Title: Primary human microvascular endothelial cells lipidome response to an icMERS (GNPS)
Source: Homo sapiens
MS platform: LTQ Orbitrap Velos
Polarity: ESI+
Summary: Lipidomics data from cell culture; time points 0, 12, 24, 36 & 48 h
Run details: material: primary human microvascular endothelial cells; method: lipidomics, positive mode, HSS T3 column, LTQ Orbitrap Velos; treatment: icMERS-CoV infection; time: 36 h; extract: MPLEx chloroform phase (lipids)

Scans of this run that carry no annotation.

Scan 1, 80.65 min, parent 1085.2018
412.4315/24
508.6773/24
534.7273/32
535.6437/34
566.5299/26
601.8376/30
620.0139/28
633.6774/32
678.8391/26
800.9474/24
817.9285/36
832.8708/40
841.5743/39
902.8141/35
924.9024/30
949.8610/33
952.6918/25
984.9039/27
1015.3651/26
1024.6178/33
1025.3168/49
1039.2892/49
1048.5441/44
1050.4950/28
1053.2130/61
1067.3215/435
1068.3373/1000
1069.7638/32

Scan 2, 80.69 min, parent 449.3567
85.1195/365
86.1118/177
87.0686/32
99.0433/203
141.0775/933
142.1228/741
149.0740/29
150.1757/52
151.1184/43
255.2674/25
279.1357/24
281.3347/27
289.1260/325
290.1676/735
291.1768/1000
307.2109/64
308.2651/280
309.3151/333
361.3324/37
369.4295/29
376.2064/23
389.1715/37
391.3416/38
404.2934/25
408.2133/38
431.4189/141
432.3798/73
433.2958/25

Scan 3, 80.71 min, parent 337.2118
113.1090/23
121.1484/82
135.1058/67
137.1097/59
151.1333/33
165.1554/65
171.1759/125
182.2230/267
207.1968/25
219.2169/152
225.1973/65
235.2659/61
237.2655/45
245.2945/37
256.1478/68
267.2751/31
277.1842/371
284.2176/94
291.2742/32
305.2804/45
319.3017/1000
320.2923/262

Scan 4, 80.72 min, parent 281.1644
109.1014/120
130.1033/125
149.0235/670
150.0267/1000
151.0284/854
153.8188/124
174.1251/137
204.1855/119
249.1737/98
253.2249/127
264.2355/138
266.1534/121
266.9284/140
277.1990/112

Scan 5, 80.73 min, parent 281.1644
148.9440/119
150.0230/129
151.0060/189
166.9904/47
193.2355/26
205.0666/224
206.1954/451
207.0891/1000
221.1558/39
245.2799/65
263.1775/163
264.2468/89

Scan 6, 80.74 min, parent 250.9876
167.9937/21
176.0529/36
223.9769/191
241.9876/770
250.9878/1000

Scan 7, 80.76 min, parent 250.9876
113.1449/43
117.1091/86
123.1448/165
133.0586/23
135.1160/68
149.0158/63
154.1179/43
159.1186/23
162.0528/37
175.0876/89
176.0894/78
180.1496/79
191.1872/187
194.8914/92
205.0209/53
208.1950/45
209.1362/103
223.2588/67
233.1398/1000
234.0137/106

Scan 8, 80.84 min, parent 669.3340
277.2660/70
283.2169/26
311.2783/38
339.9836/247
436.0653/31
534.8185/59
550.9987/106
551.9871/39
552.7280/171
566.8916/35
609.4046/37
611.6115/29
650.9131/111
652.2369/1000
660.7696/23

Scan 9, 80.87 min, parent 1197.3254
447.4238/267
601.3611/252
619.6895/262
842.1040/168
853.5595/157
872.6855/196
874.0617/152
889.2909/387
912.5552/154
914.0624/258
929.2787/147
1028.4072/300
1079.3995/189
1099.4108/235
1104.5437/180
1105.4165/442
1123.2211/499
1135.3861/218
1137.2856/163
1141.4457/572
1154.5356/259
1160.4912/311
1162.3962/393
1163.4088/146
1167.6118/361
1177.4510/195
1179.3339/1000
1180.4009/891

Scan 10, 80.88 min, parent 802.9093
802.5471/6
802.6193/5
802.6779/5
802.9111/1000
803.1428/5
803.2026/7
803.2678/7
803.3396/7
803.4061/7

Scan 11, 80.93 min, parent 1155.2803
267.0249/157
339.2798/56
352.3347/58
577.2681/64
580.6559/59
581.3578/82
688.9032/99
747.5963/96
769.7632/240
771.0993/100
825.8496/127
861.0059/46
871.9477/72
874.0485/70
909.3474/59
911.9277/55
978.0394/89
999.0479/84
1042.1803/47
1097.1171/215
1109.3600/125
1113.2675/60
1125.8262/170
1132.5814/66
1136.0428/85
1137.1791/536
1138.2169/1000
1141.9540/365

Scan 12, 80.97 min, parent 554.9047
298.3171/30
496.2791/22
536.6920/197
537.8939/1000
538.7716/35

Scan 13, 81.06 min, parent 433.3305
85.1044/511
99.1037/155
127.0870/808
141.1078/870
149.0299/276
167.0728/50
275.0891/979
289.1599/1000
293.1777/322
307.2397/230
320.8893/46
345.1964/31
373.7413/27
374.9438/34
415.3265/53
416.3225/68

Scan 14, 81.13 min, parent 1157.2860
394.3540/152
425.9087/186
479.5023/319
529.6736/229
549.3824/170
557.5461/184
649.4558/103
662.7873/460
666.9677/308
678.9671/216
750.6838/196
770.0214/295
856.9409/221
1015.1346/333
1027.6798/100
1043.8533/373
1049.3468/375
1083.3837/121
1097.6221/196
1099.1542/132
1101.5911/102
1107.8726/574
1115.2537/156
1117.2212/360
1121.2893/101
1131.7135/119
1139.4481/1000
1140.3523/212

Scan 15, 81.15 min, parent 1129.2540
404.3125/152
452.6859/277
538.7044/121
572.4327/212
578.5460/179
586.7700/117
609.7067/170
638.8027/129
663.0211/136
762.3108/163
873.2346/133
892.5386/126
903.4537/248
918.5461/289
937.9533/130
996.2621/120
1001.2263/195
1004.3893/201
1009.7859/129
1019.2169/243
1072.1989/128
1074.3330/172
1080.0541/145
1088.5088/135
1090.3455/189
1103.4972/203
1111.2891/1000
1112.3690/808

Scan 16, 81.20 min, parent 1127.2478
253.1787/33
324.1770/36
387.7362/29
417.3198/32
607.4520/27
647.6736/29
670.6849/58
688.8303/25
698.8495/30
740.9965/53
785.2595/35
787.1423/52
813.6638/34
843.0673/38
849.1489/37
878.9405/34
908.9009/25
973.7682/81
1042.0955/27
1044.3933/39
1067.5712/32
1089.5323/47
1092.3640/57
1095.6632/25
1100.2532/61
1109.4490/462
1110.3882/1000
1118.1514/38

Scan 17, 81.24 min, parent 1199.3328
255.1712/107
280.3378/255
450.4542/158
476.5190/93
555.3524/75
638.3892/70
787.9577/228
789.6503/194
811.8688/163
827.7791/114
876.1273/95
885.3640/116
896.0273/88
900.0361/172
901.1917/58
931.1753/101
972.8691/57
982.2435/65
1003.2176/168
1025.8971/163
1027.1979/95
1035.0509/101
1064.4050/141
1124.2954/127
1127.9193/179
1159.3932/232
1181.5005/536
1182.2837/1000

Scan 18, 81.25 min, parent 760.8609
124.9998/12
184.0735/187
256.3001/47
284.3313/78
285.3344/6
340.3950/5
760.8627/1000

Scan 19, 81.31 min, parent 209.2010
139.1770/71
149.0575/1000
167.0565/489
191.0515/754

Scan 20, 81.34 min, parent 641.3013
267.3214/568
284.3140/52
285.1141/23
340.0898/205
421.3802/21
441.3231/23
524.7207/102
583.4136/27
614.4713/21
621.4898/32
622.8505/153
624.2034/1000

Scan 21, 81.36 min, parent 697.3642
195.2240/36
221.1884/21
297.2907/27
305.2246/240
311.3741/71
323.3755/1000
339.9532/243
351.3571/25
358.0843/44
394.7382/40
451.3653/56
517.7170/34
519.8185/25
527.2423/39
534.5860/29
551.1896/81
552.6813/86
562.7880/30
580.7183/423
593.4823/37
612.6935/29
637.8267/34
639.5234/135
678.7585/187
679.7189/374
680.4702/813

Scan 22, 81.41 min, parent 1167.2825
336.3536/121
338.1912/82
519.5069/84
616.5174/148
686.8036/77
770.8373/140
823.3273/218
824.1984/155
826.2488/70
829.0443/162
856.0115/147
859.1650/76
871.1133/178
896.2486/86
899.0656/109
940.1064/209
982.0979/137
1003.7830/68
1074.1843/83
1091.6890/93
1093.1287/98
1123.3514/88
1132.4075/261
1137.6600/65
1140.4768/70
1149.4276/465
1150.4572/1000
1159.2576/104

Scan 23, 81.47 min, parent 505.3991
148.1578/62
207.2239/88
221.2519/87
253.1263/80
268.2800/58
282.1371/60
283.2334/87
293.2682/65
301.2633/60
311.3390/110
327.0076/65
337.2349/118
343.2047/55
364.1814/70
379.4677/73
411.2691/82
420.1395/71
445.3937/291
446.2144/146
447.2496/261
448.3222/57
471.3934/63
477.4742/57
478.4240/106
487.4768/1000
488.5297/564
490.3295/68
497.0504/771

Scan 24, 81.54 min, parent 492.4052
141.1450/116
207.9083/92
224.1362/316
249.2212/175
270.1399/190
289.1841/219
305.1721/247
307.3442/231
339.1566/102
362.2787/109
404.3919/198
410.5030/110
418.2584/104
433.3900/142
434.4006/520
436.3745/101
446.4529/493
447.3967/442
450.3940/264
457.4706/259
460.1991/141
461.5540/93
464.4049/354
474.3149/612
475.4372/1000
476.1683/96
483.9106/459
484.5348/99

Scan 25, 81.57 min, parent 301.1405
170.1236/80
175.0840/67
177.1861/53
187.2248/65
193.0221/61
213.9447/31
222.2718/35
227.1742/42
235.0355/24
240.2655/1000
241.0946/185
242.2887/107
245.1481/104
253.2979/121
255.2349/109
257.9908/27
267.1566/21
283.1137/734
284.2416/89

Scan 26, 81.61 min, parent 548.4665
179.1444/80
252.2917/81
264.2694/240
305.1920/138
327.3185/98
334.2699/73
341.2896/76
347.4041/84
379.6871/80
390.2789/130
398.2773/70
417.2703/100
437.0600/290
437.9219/71
463.4509/166
489.3896/142
490.4934/622
492.5091/65
502.4310/97
508.2578/160
512.4753/165
513.4368/100
516.1608/73
518.6227/139
519.7029/76
530.3900/581
531.4311/1000
541.0481/83

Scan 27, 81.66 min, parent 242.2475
102.0577/29
126.1441/75
130.1468/32
136.0332/85
143.1192/620
169.1137/35
172.2030/26
175.1022/34
182.0514/1000
183.1098/460
184.8975/39
187.1248/36
196.2085/402
197.1690/23
198.0445/62
200.1256/78
202.1142/37
224.2331/303
225.2641/370

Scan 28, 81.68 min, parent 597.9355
163.0876/164
165.0229/139
205.1446/190
273.0852/129
287.3504/201
326.3391/144
327.3513/140
328.2893/143
339.0789/222
344.3486/133
370.1055/178
424.8123/238
440.4617/132
476.3204/240
482.6672/167
510.3118/252
523.7028/219
537.3389/674
538.1670/975
539.3157/430
540.3494/164
552.6772/187
553.6401/244
554.3045/151
561.1854/241
579.8134/539
580.5693/494
581.5427/1000

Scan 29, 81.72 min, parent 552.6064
270.3030/58
296.3694/759
297.3421/164
352.2812/84
494.4372/50
496.4203/52
534.6564/1000
535.6903/668

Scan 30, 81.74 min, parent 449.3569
85.0993/394
99.1120/260
141.0980/951
142.1216/789
149.0374/58
150.1012/54
167.0906/31
197.1443/39
288.1535/44
289.2864/471
290.1551/625
291.1520/1000
292.2407/30
301.1279/27
307.3727/76
308.2394/314
309.3070/353
335.4066/25
371.4060/28
372.1046/25
391.4005/89
393.1275/48
403.2870/34
413.4523/29
431.3685/129
432.2402/72
433.2483/49
440.4784/32

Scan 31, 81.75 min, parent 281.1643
105.8533/83
107.0802/97
109.1014/121
143.1588/98
149.0232/579
150.0269/1000
151.0280/673
153.0320/89
246.2262/136

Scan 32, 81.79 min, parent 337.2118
105.0546/168
122.1179/38
168.0845/178
179.0527/42
199.2065/128
204.2404/66
213.2548/89
225.0083/164
227.2090/185
249.1008/123
250.9373/51
277.2084/233
279.0395/240
283.1797/30
319.2673/1000
320.1625/75

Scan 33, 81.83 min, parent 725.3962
195.2177/32
276.1198/27
309.3211/21
333.3417/189
340.0806/266
341.3536/29
351.3278/852
356.4306/55
362.3100/40
364.3610/140
365.2953/128
377.2421/27
395.3392/55
427.9240/21
590.4551/40
594.6650/74
608.7773/774
609.6069/23
627.6252/199
628.4390/30
632.3538/58
666.4172/168
690.5833/72
695.0429/59
706.9172/223
708.2651/1000
709.4786/107
716.9667/46

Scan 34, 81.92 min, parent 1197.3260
251.2674/123
350.3208/165
407.2433/173
534.4861/491
606.6566/369
617.1723/317
646.0177/115
726.8693/151
785.5338/293
845.8419/242
898.1699/452
941.4001/207
1014.0206/151
1038.1897/350
1069.3708/146
1076.5345/289
1082.1807/170
1135.5431/151
1137.2043/461
1137.9674/308
1153.2451/192
1156.3594/171
1159.4353/123
1160.5237/276
1162.5061/356
1179.0200/460
1180.2345/1000
1181.6038/122

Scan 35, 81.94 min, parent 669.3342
294.3694/28
340.0917/283
436.2155/21
534.8370/40
538.6379/23
550.9130/54
552.7265/293
566.7630/36
569.5014/21
606.7781/34
609.5707/92
634.5308/45
649.9953/30
651.0105/104
652.3202/1000

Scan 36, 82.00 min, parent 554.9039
354.3741/50
479.3805/32
495.1619/35
510.4863/21
536.0590/40
536.7471/184
537.9011/1000
538.7410/30

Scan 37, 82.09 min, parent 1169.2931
385.4637/119
412.6976/129
422.0524/132
436.1736/191
455.1624/253
602.5504/254
612.6248/111
652.8344/70
708.8683/102
748.0121/136
777.8365/181
785.0733/189
825.1225/251
1038.0333/458
1056.0576/163
1106.1193/342
1110.2653/233
1111.2141/228
1117.3696/282
1123.3801/169
1125.1072/92
1128.1470/204
1139.4639/162
1149.5737/162
1151.4327/1000
1152.5731/876
1160.4434/141
1161.1421/201

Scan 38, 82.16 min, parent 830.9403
184.0739/5
830.9426/1000

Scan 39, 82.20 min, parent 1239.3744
577.5206/48
589.1174/42
618.7642/20
634.5023/85
660.6946/21
749.5836/52
791.5410/109
905.5140/59
922.9382/33
945.4321/30
983.1374/33
986.9529/57
1002.1926/38
1034.6908/102
1126.1328/29
1154.2473/38
1179.2937/179
1180.2842/210
1189.3818/65
1190.4064/94
1195.2882/36
1203.2360/36
1204.5244/240
1207.4088/55
1221.2238/195
1222.3741/1000

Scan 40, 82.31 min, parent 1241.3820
371.3375/95
445.0424/32
602.6995/61
604.6615/58
608.5356/87
653.7100/192
655.5191/134
672.3464/329
732.4795/46
842.7955/65
843.8074/29
871.9140/80
891.9817/36
932.8082/84
943.6412/90
958.8066/39
985.7301/72
1140.2622/159
1144.4185/53
1156.8239/61
1181.3163/141
1183.8361/179
1185.4786/115
1195.1674/176
1201.3988/148
1203.2650/132
1223.1039/1000
1224.5013/794

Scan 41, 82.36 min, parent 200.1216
88.1259/94
102.1401/61
103.1225/484
126.1647/109
138.1568/137
141.1171/88
142.0791/398
144.1727/61
154.8609/140
158.1107/59
158.9963/1000
160.0567/177
171.0080/90
172.0397/95
183.1446/775
183.9214/123

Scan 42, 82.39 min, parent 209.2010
149.0403/1000
167.0266/570
191.0161/889

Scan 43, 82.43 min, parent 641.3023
195.1475/31
249.2933/67
284.3091/24
340.0786/259
484.5306/23
509.5460/32
510.8204/25
524.6992/114
609.2523/24
622.6594/62
623.6530/111
624.3237/1000

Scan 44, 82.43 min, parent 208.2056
100.1120/6
208.2060/1000

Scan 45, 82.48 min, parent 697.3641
235.2409/20
305.3650/304
311.3711/58
323.2985/1000
339.8602/189
424.0530/36
465.3348/30
525.2325/29
539.2664/43
552.7481/95
573.4041/42
580.7177/374
638.4766/32
639.3871/39
647.5902/22
660.1810/28
667.7950/42
668.5306/31
676.8499/31
678.9079/104
680.1782/979

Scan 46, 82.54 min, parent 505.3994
125.0718/251
151.1230/225
205.2611/106
211.8687/154
251.8632/104
253.0756/116
284.2837/136
303.1776/265
338.0064/93
368.6548/181
392.2769/203
393.2522/259
406.3542/100
416.2998/127
421.3453/105
422.4010/115
428.9614/177
430.2166/95
443.5249/98
446.2807/116
447.1919/288
449.3647/98
469.4988/309
474.2142/94
487.1911/1000
488.2673/388
489.1946/358
496.9792/342

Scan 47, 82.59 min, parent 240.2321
94.0811/29
138.1227/95
139.1266/131
141.1523/227
149.0121/124
150.0898/23
155.1283/36
159.1620/43
166.1827/115
181.1758/1000
182.0034/724
198.1347/93
200.1020/31
204.1737/69
207.0084/203
208.1706/122
213.1086/61
222.1466/357
223.1845/670

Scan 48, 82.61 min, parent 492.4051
153.0986/119
177.0936/68
224.1246/72
232.0935/63
296.1664/87
307.3723/102
311.3433/142
324.3726/95
338.3029/85
354.3344/76
358.3064/68
362.3586/136
366.4440/86
386.6835/130
389.2488/85
393.4015/63
395.0365/82
420.5031/66
431.9191/303
433.3440/260
434.3514/378
446.6949/112
447.4171/1000
451.4409/70
456.5097/73
474.7392/639
475.5194/233
483.5627/350

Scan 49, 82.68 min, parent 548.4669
179.0040/354
180.8613/142
205.1865/123
254.2350/171
292.9894/128
306.2430/189
313.3555/352
341.2526/145
348.3929/422
363.2677/266
378.8536/138
381.7748/119
389.8535/128
407.2961/121
412.0565/126
454.3900/158
462.4585/210
475.3869/214
485.1000/162
488.3246/217
490.3568/704
491.3275/384
504.9943/324
512.4772/439
530.6290/566
531.3875/1000
532.4374/478
540.7679/672

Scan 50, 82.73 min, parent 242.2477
96.1010/67
105.0243/28
143.1741/601
153.1986/49
169.1990/42
182.1070/1000
183.1063/197
196.2298/369
200.1190/74
200.8969/28
202.0420/65
214.1140/89
224.1356/152

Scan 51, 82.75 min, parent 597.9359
184.0754/130
242.1129/138
295.2807/106
323.2608/162
342.1553/115
378.1877/450
379.3137/115
395.3016/154
415.2206/393
451.2189/111
454.5117/193
469.2639/152
481.4622/147
483.4584/180
524.1764/107
525.0526/297
537.7002/455
538.4612/298
539.2189/158
540.2023/419
549.6430/118
553.5128/168
563.6274/335
564.3538/107
579.4786/191
580.4196/645
581.4702/1000
588.2374/114
